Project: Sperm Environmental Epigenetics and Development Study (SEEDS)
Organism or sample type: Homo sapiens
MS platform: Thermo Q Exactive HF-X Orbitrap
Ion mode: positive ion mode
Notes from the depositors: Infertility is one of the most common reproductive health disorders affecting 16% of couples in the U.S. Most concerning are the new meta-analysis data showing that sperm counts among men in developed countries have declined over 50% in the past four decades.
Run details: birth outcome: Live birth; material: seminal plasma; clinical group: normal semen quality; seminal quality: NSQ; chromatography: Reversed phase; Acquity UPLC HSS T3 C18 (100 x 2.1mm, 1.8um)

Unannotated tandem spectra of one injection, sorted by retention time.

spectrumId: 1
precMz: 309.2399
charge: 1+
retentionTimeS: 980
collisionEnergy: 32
mzs: [72.937, 80.948, 84.938, 190.871, 191.881, 206.869, 207.878, 208.884, 209.885, 218.868, 220.886, 221.154, 224.881, 234.865, 236.878, 262.896, 276.946, 294.958]
intensities: [42, 15, 14, 39, 11, 33, 15, 100, 12, 17, 14, 11, 19, 12, 13, 31, 15, 34]

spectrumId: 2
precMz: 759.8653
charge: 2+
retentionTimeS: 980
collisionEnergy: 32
mzs: [184.073, 291.807, 397.904, 405.876, 435.921, 439.915, 453.930, 538.871, 584.908, 596.898, 597.897, 598.891, 599.894, 600.893, 612.894, 757.864, 759.856, 920.839]
intensities: [9, 7, 7, 11, 10, 32, 11, 6, 9, 17, 9, 100, 31, 8, 7, 24, 6, 11]

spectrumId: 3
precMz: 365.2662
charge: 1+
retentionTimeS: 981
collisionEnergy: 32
mzs: [80.948, 138.056, 200.859, 202.874, 203.876, 218.867, 219.869, 220.884, 230.867, 275.070, 277.093, 318.918, 319.195, 332.147, 333.161, 334.166, 336.931, 337.932]
intensities: [12, 8, 6, 34, 8, 66, 7, 25, 6, 6, 7, 20, 16, 9, 41, 63, 100, 22]

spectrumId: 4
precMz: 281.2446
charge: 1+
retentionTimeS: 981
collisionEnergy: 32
mzs: [57.070, 69.070, 80.948, 83.086, 95.085, 97.101, 109.101, 121.100, 152.987, 165.091, 180.888, 208.883, 226.890, 238.897, 245.227, 250.178, 263.233, 281.248]
intensities: [54, 63, 38, 71, 73, 99, 68, 43, 44, 47, 73, 77, 55, 46, 70, 100, 54, 69]

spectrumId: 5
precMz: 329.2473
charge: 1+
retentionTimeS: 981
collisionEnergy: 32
mzs: [80.948, 82.945, 98.984, 121.102, 174.993, 176.989, 208.882, 252.997, 282.933, 294.956, 300.949, 311.241]
intensities: [14, 9, 100, 5, 16, 5, 6, 4, 5, 8, 7, 5]

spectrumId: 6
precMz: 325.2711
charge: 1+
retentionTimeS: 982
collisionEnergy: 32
mzs: [67.935, 80.948, 84.938, 201.866, 202.874, 203.876, 218.869, 219.870, 220.884, 242.905, 272.948, 278.942, 290.964, 296.952, 297.952, 308.972, 314.964, 325.272]
intensities: [8, 12, 8, 7, 34, 8, 23, 7, 33, 4, 5, 13, 21, 29, 4, 22, 14, 100]

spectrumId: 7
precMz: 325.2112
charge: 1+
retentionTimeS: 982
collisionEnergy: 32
mzs: [51.940, 67.935, 80.948, 84.938, 201.867, 202.873, 203.880, 218.867, 219.873, 220.885, 230.880, 234.901, 242.907, 278.942, 290.961, 296.954, 308.972, 314.966]
intensities: [14, 20, 34, 18, 22, 100, 23, 55, 18, 91, 14, 14, 16, 36, 55, 74, 55, 45]

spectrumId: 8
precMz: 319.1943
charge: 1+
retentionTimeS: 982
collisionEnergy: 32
mzs: [51.940, 67.935, 84.938, 102.948, 161.011, 173.010, 201.865, 202.873, 203.877, 216.891, 218.868, 219.873, 220.884, 221.886, 230.868, 234.900, 304.942, 305.944]
intensities: [10, 14, 14, 7, 8, 8, 17, 65, 16, 10, 68, 18, 100, 14, 7, 11, 31, 6]

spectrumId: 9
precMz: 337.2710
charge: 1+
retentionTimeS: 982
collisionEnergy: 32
mzs: [143.000, 170.995, 174.990, 185.010, 189.004, 199.027, 202.873, 211.029, 218.869, 220.883, 225.043, 239.056, 272.951, 290.966, 308.969, 333.147, 335.166, 337.273]
intensities: [13, 28, 19, 23, 32, 16, 50, 11, 39, 20, 24, 22, 27, 42, 21, 17, 94, 100]

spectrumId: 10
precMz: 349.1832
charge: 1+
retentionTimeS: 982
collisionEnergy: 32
mzs: [80.948, 139.014, 171.900, 200.879, 216.871, 218.890, 272.982, 302.947, 320.954, 349.182]
intensities: [1, 2, 1, 2, 3, 2, 9, 3, 4, 100]

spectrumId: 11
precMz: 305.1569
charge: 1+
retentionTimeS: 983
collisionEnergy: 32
mzs: [51.940, 67.935, 84.938, 201.866, 202.873, 203.881, 216.889, 217.860, 218.868, 219.874, 220.884, 221.885, 230.866, 234.900, 242.903, 276.855, 290.962, 305.159]
intensities: [6, 10, 3, 10, 26, 9, 5, 3, 33, 11, 45, 4, 3, 7, 5, 3, 13, 100]

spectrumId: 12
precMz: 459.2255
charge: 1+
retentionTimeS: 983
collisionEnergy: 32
mzs: [166.985, 181.052, 189.008, 194.978, 195.067, 231.016, 245.030, 259.046, 339.285, 413.222]
intensities: [15, 11, 11, 14, 14, 18, 44, 31, 18, 100]

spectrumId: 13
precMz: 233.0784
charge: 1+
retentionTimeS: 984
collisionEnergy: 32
mzs: [84.960, 104.963, 106.959, 121.101, 124.970, 129.835, 173.049, 189.013, 201.009, 201.044, 205.011, 218.918, 219.025, 233.075]
intensities: [9, 12, 21, 7, 22, 7, 24, 8, 13, 29, 9, 8, 21, 100]

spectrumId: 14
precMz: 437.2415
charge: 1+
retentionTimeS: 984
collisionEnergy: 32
mzs: [80.948, 86.096, 90.923, 167.855, 184.074, 264.266, 373.415, 427.795]
intensities: [100, 8, 4, 5, 31, 11, 6, 5]

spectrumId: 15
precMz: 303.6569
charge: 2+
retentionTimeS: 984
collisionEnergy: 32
mzs: [57.318, 80.948, 91.054, 182.876, 184.072, 199.874, 200.880, 216.875, 217.880, 218.889, 240.100, 256.263, 256.844, 257.843, 274.853, 275.855, 288.971, 306.978]
intensities: [27, 32, 30, 27, 32, 29, 87, 62, 33, 100, 100, 31, 37, 62, 49, 76, 36, 45]

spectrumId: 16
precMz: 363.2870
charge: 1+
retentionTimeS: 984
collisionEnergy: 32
mzs: [80.948, 99.063, 216.874, 334.940, 348.890]
intensities: [80, 100, 58, 83, 39]

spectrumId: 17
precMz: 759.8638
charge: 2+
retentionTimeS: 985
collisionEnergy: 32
mzs: [184.073, 303.804, 307.799, 397.903, 405.875, 435.920, 439.915, 440.914, 453.928, 584.908, 596.899, 597.903, 598.891, 599.893, 600.891, 612.904, 757.866, 920.845]
intensities: [12, 6, 6, 9, 10, 11, 35, 7, 11, 8, 18, 9, 100, 30, 8, 7, 26, 11]

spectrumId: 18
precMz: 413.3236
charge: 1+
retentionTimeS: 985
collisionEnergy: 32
mzs: [131.000, 157.017, 166.986, 167.036, 171.000, 181.052, 189.010, 195.068, 203.022, 223.102, 231.017, 237.114, 245.032, 259.048, 273.063, 287.077, 301.146, 413.319]
intensities: [6, 4, 5, 5, 4, 6, 5, 5, 3, 4, 16, 5, 21, 12, 5, 6, 13, 100]

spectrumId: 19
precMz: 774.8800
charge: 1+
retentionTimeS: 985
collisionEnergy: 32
mzs: [80.948, 110.094, 184.076, 322.858, 439.917, 440.919, 453.931, 598.887, 599.900]
intensities: [65, 34, 49, 48, 100, 43, 64, 81, 40]

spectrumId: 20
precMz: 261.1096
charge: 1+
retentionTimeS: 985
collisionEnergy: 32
mzs: [67.935, 82.945, 84.938, 102.949, 202.871, 214.936, 217.039, 219.872, 220.880, 247.052]
intensities: [31, 23, 24, 22, 34, 37, 52, 22, 100, 74]

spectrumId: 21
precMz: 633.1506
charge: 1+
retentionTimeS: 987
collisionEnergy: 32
mzs: [80.948, 95.085, 264.269, 633.151]
intensities: [3, 2, 1, 100]

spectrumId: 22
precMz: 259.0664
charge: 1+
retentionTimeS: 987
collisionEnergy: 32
mzs: [80.948, 82.945, 167.020, 183.014, 185.030, 197.029, 201.025, 201.868, 213.027, 215.041, 215.088, 218.871, 219.878, 227.048, 231.036, 245.051]
intensities: [12, 10, 10, 6, 30, 13, 8, 6, 5, 100, 6, 11, 7, 9, 4, 96]

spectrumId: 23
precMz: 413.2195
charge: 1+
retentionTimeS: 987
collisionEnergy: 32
mzs: [80.948, 91.054, 131.000, 133.034, 143.020, 157.014, 161.029, 171.004, 181.052, 189.014, 195.068, 209.085, 231.014, 245.027, 259.047, 273.065, 301.068, 301.140]
intensities: [13, 12, 7, 12, 7, 7, 100, 20, 11, 20, 10, 7, 9, 8, 14, 11, 7, 80]

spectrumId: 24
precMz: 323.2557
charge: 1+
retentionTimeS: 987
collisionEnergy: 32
mzs: [72.937, 84.938, 102.948, 188.858, 190.873, 191.880, 206.867, 207.876, 208.883, 209.886, 218.865, 220.884, 224.880, 236.879, 290.922, 308.936, 309.938, 323.257]
intensities: [31, 20, 11, 11, 41, 16, 28, 14, 100, 12, 19, 15, 20, 11, 16, 80, 12, 31]

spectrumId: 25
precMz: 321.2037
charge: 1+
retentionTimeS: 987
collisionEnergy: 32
mzs: [163.005, 175.006, 188.879, 203.872, 204.873, 206.890, 218.885, 220.866, 222.883, 247.276, 289.182, 306.940, 321.208]
intensities: [8, 6, 10, 7, 17, 18, 5, 13, 22, 5, 14, 28, 100]

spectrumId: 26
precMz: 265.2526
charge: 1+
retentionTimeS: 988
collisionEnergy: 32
mzs: [69.070, 72.937, 81.070, 83.086, 95.086, 96.939, 97.065, 97.101, 109.101, 121.101, 135.117, 146.975, 206.868, 208.883, 224.879, 227.953, 247.241, 265.250]
intensities: [18, 24, 29, 22, 37, 18, 19, 19, 24, 45, 38, 22, 27, 31, 25, 34, 44, 100]

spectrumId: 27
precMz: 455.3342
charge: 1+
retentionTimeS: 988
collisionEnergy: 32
mzs: [80.949, 82.945, 201.868, 203.882, 223.073, 411.867, 455.335]
intensities: [3, 2, 2, 2, 2, 2, 100]

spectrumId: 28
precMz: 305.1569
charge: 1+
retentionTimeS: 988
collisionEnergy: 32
mzs: [51.940, 67.935, 84.938, 201.865, 202.874, 203.880, 216.888, 217.860, 218.868, 219.875, 220.884, 221.885, 230.868, 234.899, 242.905, 272.956, 290.962, 305.158]
intensities: [6, 9, 3, 11, 26, 9, 4, 3, 33, 12, 41, 4, 3, 6, 5, 2, 12, 100]

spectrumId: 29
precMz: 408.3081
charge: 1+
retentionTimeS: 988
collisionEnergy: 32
mzs: [80.948, 81.019, 94.026, 142.048, 236.161, 250.174, 408.313]
intensities: [23, 34, 17, 14, 21, 50, 100]

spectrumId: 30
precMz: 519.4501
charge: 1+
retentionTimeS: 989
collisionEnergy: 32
mzs: [80.948, 195.949, 370.711, 378.938, 409.676, 519.455]
intensities: [5, 2, 2, 2, 2, 100]

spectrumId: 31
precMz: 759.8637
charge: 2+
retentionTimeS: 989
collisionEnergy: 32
mzs: [184.074, 291.804, 397.907, 405.874, 435.922, 439.915, 440.922, 449.240, 453.927, 584.904, 596.899, 597.906, 598.892, 599.892, 600.898, 612.897, 757.867, 920.841]
intensities: [15, 7, 8, 13, 10, 36, 7, 7, 13, 10, 19, 8, 100, 34, 9, 9, 25, 11]

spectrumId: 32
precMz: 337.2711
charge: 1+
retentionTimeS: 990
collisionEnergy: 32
mzs: [201.866, 202.874, 203.878, 218.868, 219.873, 220.883, 242.902, 258.861, 272.952, 290.965, 308.896, 308.969, 337.271]
intensities: [1, 3, 1, 4, 1, 3, 1, 1, 1, 3, 1, 2, 100]

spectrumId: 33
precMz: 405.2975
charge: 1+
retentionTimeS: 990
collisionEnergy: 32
mzs: [80.948, 101.873, 164.940, 182.951, 405.302]
intensities: [3, 2, 3, 2, 100]

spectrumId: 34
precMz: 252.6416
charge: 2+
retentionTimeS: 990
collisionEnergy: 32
mzs: [57.070, 87.081, 98.984, 99.081, 136.931, 141.055, 154.941, 175.006, 179.107, 180.926, 195.914, 196.920, 197.117, 210.884, 220.015, 228.892, 443.222, 461.230]
intensities: [13, 25, 48, 15, 10, 34, 13, 20, 12, 15, 23, 13, 100, 16, 24, 10, 16, 34]

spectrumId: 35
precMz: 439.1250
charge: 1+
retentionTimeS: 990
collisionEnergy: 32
mzs: [68.089, 184.073, 371.742, 439.124]
intensities: [1, 5, 1, 100]

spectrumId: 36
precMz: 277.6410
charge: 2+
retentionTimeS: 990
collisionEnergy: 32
mzs: [57.070, 72.937, 81.070, 95.086, 124.016, 170.915, 181.053, 190.873, 191.880, 208.884, 209.888, 216.955, 224.879, 226.941, 229.937, 235.169, 478.200, 480.204]
intensities: [21, 49, 17, 20, 18, 18, 19, 32, 26, 80, 17, 43, 18, 17, 33, 100, 58, 34]

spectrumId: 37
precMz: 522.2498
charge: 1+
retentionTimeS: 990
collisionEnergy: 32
mzs: [172.914, 182.934, 185.945, 210.930, 213.941, 215.955, 228.940, 238.961, 242.955, 250.960, 251.968, 253.971, 264.976, 269.967, 283.958, 312.013, 462.202, 522.246]
intensities: [8, 9, 11, 10, 30, 9, 80, 14, 7, 20, 7, 7, 12, 14, 8, 8, 6, 100]

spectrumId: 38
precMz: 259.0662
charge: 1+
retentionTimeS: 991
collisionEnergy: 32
mzs: [67.935, 80.948, 82.945, 167.018, 170.119, 183.016, 185.030, 197.029, 201.025, 201.867, 213.027, 215.040, 218.869, 219.876, 227.049, 231.039, 245.050, 245.108]
intensities: [4, 10, 7, 12, 6, 7, 28, 14, 8, 5, 5, 100, 13, 9, 10, 6, 98, 5]

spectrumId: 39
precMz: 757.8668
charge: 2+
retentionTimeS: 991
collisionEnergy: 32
mzs: [291.805, 405.875, 435.925, 439.915, 453.930, 584.909, 594.901, 596.900, 597.897, 598.892, 599.890, 612.904, 743.873, 755.864, 757.862, 771.856, 916.836, 917.853]
intensities: [10, 17, 17, 32, 15, 16, 23, 28, 10, 100, 22, 31, 10, 10, 78, 10, 30, 17]

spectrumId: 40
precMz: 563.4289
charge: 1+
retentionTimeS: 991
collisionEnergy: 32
mzs: [80.947, 82.944, 247.167, 339.251, 400.385, 563.425]
intensities: [9, 5, 8, 100, 5, 60]

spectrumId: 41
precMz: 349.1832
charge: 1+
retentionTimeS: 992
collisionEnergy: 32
mzs: [80.948, 119.123, 139.016, 149.006, 177.002, 178.982, 193.000, 200.878, 216.874, 218.891, 222.743, 249.182, 272.982, 273.701, 302.946, 320.954, 349.182]
intensities: [2, 1, 2, 1, 1, 2, 2, 3, 3, 3, 1, 1, 10, 1, 3, 3, 100]

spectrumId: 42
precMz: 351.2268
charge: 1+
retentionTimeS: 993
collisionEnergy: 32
mzs: [80.947, 139.015, 201.865, 202.873, 203.879, 218.868, 219.873, 220.884, 230.868, 234.900, 258.864, 274.979, 286.930, 304.943, 322.955, 323.950, 340.960, 351.227]
intensities: [1, 1, 1, 5, 1, 4, 1, 4, 1, 1, 1, 1, 1, 5, 7, 1, 1, 100]

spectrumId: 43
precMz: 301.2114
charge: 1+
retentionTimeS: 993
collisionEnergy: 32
mzs: [80.947, 174.989, 184.889, 185.012, 189.007, 199.881, 200.889, 201.896, 212.137, 214.904, 215.912, 216.891, 217.893, 228.921, 240.234, 245.081, 301.211]
intensities: [1, 1, 1, 1, 1, 1, 1, 1, 1, 1, 1, 1, 1, 1, 1, 1, 100]

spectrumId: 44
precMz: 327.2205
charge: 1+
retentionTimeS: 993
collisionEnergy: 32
mzs: [80.948, 98.984, 295.194, 313.205]
intensities: [4, 13, 45, 100]

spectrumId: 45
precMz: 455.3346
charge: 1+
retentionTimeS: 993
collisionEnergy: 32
mzs: [50.589, 50.595, 113.843, 455.334]
intensities: [3, 2, 1, 100]

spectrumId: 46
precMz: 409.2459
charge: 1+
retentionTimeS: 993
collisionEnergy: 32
mzs: [80.948, 131.001, 145.017, 158.996, 170.995, 173.011, 174.990, 177.005, 185.013, 187.027, 189.006, 203.023, 313.167, 331.178, 332.175, 345.190, 349.187, 351.229]
intensities: [15, 10, 11, 26, 20, 32, 30, 14, 16, 13, 29, 10, 75, 100, 12, 18, 51, 15]

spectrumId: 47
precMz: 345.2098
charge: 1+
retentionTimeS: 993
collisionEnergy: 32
mzs: [116.985, 131.000, 143.001, 145.016, 158.995, 170.996, 173.011, 174.990, 177.006, 185.013, 187.027, 189.006, 199.027, 203.022, 296.954, 313.167, 331.178, 345.209]
intensities: [36, 44, 32, 33, 58, 50, 82, 95, 39, 34, 30, 96, 25, 27, 30, 52, 81, 100]

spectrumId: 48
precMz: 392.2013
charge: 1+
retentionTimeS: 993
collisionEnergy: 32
mzs: [55.935, 71.085, 80.949, 90.947, 149.024, 149.060, 150.028, 194.219, 266.987, 270.280, 294.317, 302.771, 360.176]
intensities: [31, 31, 43, 33, 82, 100, 39, 26, 46, 71, 36, 34, 63]

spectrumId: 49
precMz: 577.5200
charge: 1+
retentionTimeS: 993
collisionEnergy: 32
mzs: [54.000, 55.055, 57.070, 67.055, 69.070, 71.086, 80.948, 81.070, 83.086, 85.101, 95.086, 97.102, 109.102, 121.101, 135.117, 239.239, 265.256, 309.243]
intensities: [18, 39, 61, 52, 72, 62, 34, 97, 56, 43, 100, 40, 65, 25, 34, 30, 32, 20]

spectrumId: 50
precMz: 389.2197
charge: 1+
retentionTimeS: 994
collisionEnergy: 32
mzs: [80.948, 82.945, 132.999, 142.980, 148.975, 155.962, 174.988, 189.008, 191.003, 239.037, 331.176, 346.922]
intensities: [81, 27, 22, 28, 100, 31, 43, 38, 90, 30, 26, 25]

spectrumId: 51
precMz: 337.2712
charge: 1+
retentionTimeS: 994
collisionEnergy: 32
mzs: [67.935, 189.005, 201.866, 202.874, 203.879, 208.884, 218.867, 219.870, 220.885, 242.905, 258.863, 272.954, 290.963, 308.903, 308.977, 322.916, 335.166, 337.270]
intensities: [15, 15, 17, 61, 14, 14, 83, 23, 57, 15, 16, 13, 52, 13, 62, 14, 20, 100]

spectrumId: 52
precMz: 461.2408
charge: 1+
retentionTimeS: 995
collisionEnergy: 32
mzs: [134.959, 148.974, 150.990, 158.995, 166.985, 173.011, 174.990, 181.052, 189.006, 194.980, 195.065, 233.034, 237.115, 247.048, 341.199, 341.304, 359.211, 415.235]
intensities: [18, 9, 26, 6, 39, 8, 8, 5, 7, 100, 6, 14, 9, 11, 7, 11, 6, 21]

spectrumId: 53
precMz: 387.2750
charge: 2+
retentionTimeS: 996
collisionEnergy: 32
mzs: [57.070, 71.086, 81.070, 85.101, 95.086, 97.101, 109.101, 208.995, 241.022, 242.020, 254.145, 254.645, 267.269, 342.197, 415.233, 433.247, 434.246, 489.268]
intensities: [57, 49, 23, 32, 43, 24, 25, 39, 100, 33, 81, 28, 19, 19, 16, 48, 37, 16]

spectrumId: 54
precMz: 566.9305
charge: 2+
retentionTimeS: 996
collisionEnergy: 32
mzs: [81.070, 85.101, 95.086, 109.101, 208.994, 241.022, 242.020, 254.145, 254.645, 255.145, 267.269, 387.275, 387.776, 388.274, 433.247, 434.243, 490.270, 508.285]
intensities: [17, 17, 29, 18, 15, 55, 29, 72, 40, 20, 19, 100, 77, 31, 34, 30, 20, 16]

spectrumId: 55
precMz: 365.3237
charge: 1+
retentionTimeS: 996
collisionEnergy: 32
mzs: [63.042, 80.949, 81.052, 99.063, 200.860, 202.874, 203.881, 218.868, 219.872, 220.884, 291.290, 318.918, 319.264, 336.931, 337.018, 337.936, 347.317, 365.327]
intensities: [1, 1, 2, 11, 1, 3, 1, 7, 1, 3, 2, 3, 1, 10, 1, 2, 1, 100]

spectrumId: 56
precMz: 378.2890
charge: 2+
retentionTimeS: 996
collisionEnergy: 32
mzs: [57.070, 71.085, 85.100, 112.028, 131.002, 149.010, 223.049, 245.158, 245.660, 314.165, 323.218, 332.177, 341.237, 349.402, 349.901, 350.180, 378.288, 415.266]
intensities: [10, 6, 6, 100, 13, 6, 19, 64, 15, 11, 9, 20, 11, 9, 7, 12, 89, 9]

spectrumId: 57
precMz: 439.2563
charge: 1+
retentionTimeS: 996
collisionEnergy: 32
mzs: [80.948, 439.254]
intensities: [100, 13]

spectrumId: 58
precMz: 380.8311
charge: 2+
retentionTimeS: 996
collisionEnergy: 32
mzs: [61.144, 183.021, 199.068]
intensities: [89, 72, 100]

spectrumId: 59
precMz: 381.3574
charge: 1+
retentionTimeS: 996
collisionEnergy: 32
mzs: [56.084, 58.977, 83.915, 92.097, 100.948, 106.852, 121.898, 130.941, 141.817, 190.233, 206.233, 221.235, 228.856, 268.291, 299.939, 302.806, 343.863, 359.093]
intensities: [83, 73, 71, 84, 95, 97, 83, 83, 75, 93, 81, 81, 92, 78, 82, 100, 91, 91]

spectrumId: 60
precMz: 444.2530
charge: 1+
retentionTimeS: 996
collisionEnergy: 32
mzs: [55.935, 72.937, 80.948, 90.947, 102.949, 113.976, 128.963, 129.970, 133.966, 155.988, 286.083, 308.938, 323.224, 324.230, 342.240, 357.221, 370.182, 398.266]
intensities: [42, 46, 38, 36, 25, 14, 28, 18, 15, 14, 14, 14, 16, 57, 100, 15, 13, 19]

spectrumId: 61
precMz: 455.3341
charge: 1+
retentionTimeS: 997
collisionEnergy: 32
mzs: [59.512, 66.146, 83.420, 90.288, 115.162, 188.944, 455.335]
intensities: [3, 3, 4, 3, 3, 10, 100]

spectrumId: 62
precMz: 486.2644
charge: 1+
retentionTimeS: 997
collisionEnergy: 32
mzs: [73.992, 80.948, 257.866, 313.955, 377.306, 382.002]
intensities: [36, 67, 38, 100, 43, 45]

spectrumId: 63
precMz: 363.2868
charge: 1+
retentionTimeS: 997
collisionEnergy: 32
mzs: [80.948, 149.023, 170.996, 174.990, 177.026, 185.012, 189.006, 201.007, 225.042, 237.041, 243.055, 363.287]
intensities: [2, 1, 2, 1, 1, 2, 2, 1, 2, 1, 1, 100]

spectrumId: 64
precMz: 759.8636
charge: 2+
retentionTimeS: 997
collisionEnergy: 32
mzs: [184.073, 299.064, 397.907, 405.878, 435.923, 437.915, 439.915, 453.929, 584.903, 596.897, 597.910, 598.891, 599.891, 600.884, 612.897, 757.865, 759.865, 920.839]
intensities: [19, 6, 6, 11, 10, 7, 36, 9, 9, 17, 8, 100, 30, 9, 8, 23, 9, 11]

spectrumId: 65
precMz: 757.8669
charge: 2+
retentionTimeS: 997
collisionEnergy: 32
mzs: [291.804, 299.063, 307.801, 405.869, 435.925, 439.917, 453.936, 584.901, 594.896, 596.896, 598.892, 599.895, 612.904, 755.865, 757.861, 771.874, 916.841, 917.837]
intensities: [10, 17, 10, 15, 10, 30, 15, 13, 22, 28, 100, 26, 38, 11, 74, 10, 32, 14]

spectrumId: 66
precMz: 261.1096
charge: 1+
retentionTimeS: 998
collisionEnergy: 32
mzs: [51.940, 67.935, 80.948, 84.938, 202.870, 217.040, 219.875, 220.880, 229.118, 247.048]
intensities: [21, 21, 21, 20, 27, 57, 25, 100, 25, 56]

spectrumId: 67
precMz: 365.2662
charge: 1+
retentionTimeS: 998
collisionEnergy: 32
mzs: [80.948, 138.055, 156.994, 176.985, 191.002, 200.858, 202.873, 203.053, 203.875, 218.868, 219.870, 220.884, 227.038, 267.072, 302.775, 318.920, 336.932, 337.933]
intensities: [12, 8, 5, 5, 13, 8, 32, 5, 5, 57, 9, 25, 7, 5, 4, 18, 100, 16]

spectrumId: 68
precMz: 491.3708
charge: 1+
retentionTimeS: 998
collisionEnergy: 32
mzs: [76.975, 80.948, 82.945, 122.833, 349.238, 491.373]
intensities: [1, 2, 1, 1, 2, 100]

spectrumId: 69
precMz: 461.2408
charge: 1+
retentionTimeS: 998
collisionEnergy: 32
mzs: [80.948, 82.944, 150.991, 166.985, 194.981, 233.036]
intensities: [58, 24, 38, 62, 100, 35]

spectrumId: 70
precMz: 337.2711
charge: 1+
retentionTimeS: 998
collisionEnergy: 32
mzs: [80.948, 174.988, 189.006, 201.865, 202.874, 203.880, 208.883, 218.867, 219.873, 220.883, 242.906, 258.862, 290.963, 308.977, 323.240, 333.148, 335.167, 337.270]
intensities: [11, 10, 13, 14, 48, 9, 10, 74, 15, 44, 10, 15, 42, 39, 10, 12, 43, 100]

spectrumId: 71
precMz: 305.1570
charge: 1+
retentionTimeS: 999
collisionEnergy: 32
mzs: [51.940, 67.935, 84.938, 201.865, 202.873, 203.879, 216.888, 218.868, 219.875, 220.884, 221.882, 230.868, 232.885, 234.901, 242.907, 277.853, 290.962, 305.159]
intensities: [5, 8, 3, 9, 23, 7, 3, 27, 11, 37, 4, 3, 2, 5, 5, 3, 10, 100]

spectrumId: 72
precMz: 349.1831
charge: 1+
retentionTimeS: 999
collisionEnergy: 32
mzs: [80.947, 139.015, 200.877, 216.874, 218.889, 272.981, 302.945, 320.957, 349.183]
intensities: [1, 2, 2, 2, 2, 10, 3, 4, 100]

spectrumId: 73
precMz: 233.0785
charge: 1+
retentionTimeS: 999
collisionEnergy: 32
mzs: [80.947, 104.963, 106.960, 124.970, 131.000, 143.070, 144.076, 144.102, 157.015, 201.012, 219.028, 233.076]
intensities: [6, 8, 23, 16, 7, 5, 10, 7, 6, 11, 16, 100]

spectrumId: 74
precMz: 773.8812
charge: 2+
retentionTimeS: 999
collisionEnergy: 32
mzs: [341.305, 342.198, 360.207, 415.234, 416.233, 433.243, 434.244, 439.917, 584.910, 596.896, 598.891, 599.891, 612.895, 681.497, 699.493, 757.868, 916.841, 917.838]
intensities: [35, 17, 17, 33, 22, 41, 20, 42, 24, 23, 100, 31, 16, 30, 16, 43, 31, 17]
